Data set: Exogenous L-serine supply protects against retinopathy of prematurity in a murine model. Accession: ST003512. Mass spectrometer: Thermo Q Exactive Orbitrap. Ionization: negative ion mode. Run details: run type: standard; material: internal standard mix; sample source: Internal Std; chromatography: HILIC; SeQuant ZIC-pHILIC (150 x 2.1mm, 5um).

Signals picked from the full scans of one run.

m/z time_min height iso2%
112.0503 12.15 5.6e3 -
224.9147 12.15 5.5e3 -
363.0899 12.17 2.3e4 -
94.9629 12.17 1.8e4 -
653.2841 12.17 1.2e4 -
461.0666 12.17 7.8e3 -
217.0579 12.17 7.5e3 -
154.9641 12.17 6.6e3 -
273.8899 12.17 6.6e3 -
256.8945 12.20 1.3e4 -
236.9867 12.20 1.1e4 -
667.2998 12.20 1.1e4 -
183.0099 12.20 8.7e3 -
681.3152 12.20 8.5e3 -
563.1097 12.20 7.4e3 -
334.8717 12.20 6.9e3 -
314.1668 12.20 6.5e3 -
353.2145 12.20 6.1e3 -
485.1328 12.22 3.6e4 14
499.1485 12.22 3.6e4 -
513.1642 12.22 2.9e4 -
390.8673 12.22 2.2e4 -
517.0621 12.22 1.9e4 -
313.8895 12.22 1.9e4 -
471.1171 12.22 1.7e4 -
192.9183 12.22 1.1e4 -
214.9382 12.22 8.2e3 -
426.8881 12.22 8.0e3 -
270.9337 12.22 7.6e3 -
95.9748 12.22 6.9e3 -
309.1519 12.22 6.8e3 -
119.0391 12.22 6.8e3 -
221.9945 12.22 5.6e3 -
139.0056 12.24 3.2e4 -
253.9227 12.24 2.8e4 -
439.0751 12.24 2.6e4 -
236.9092 12.24 2.6e4 -
348.9109 12.24 2.0e4 -
254.9198 12.24 2.0e4 -
435.1242 12.24 1.9e4 -
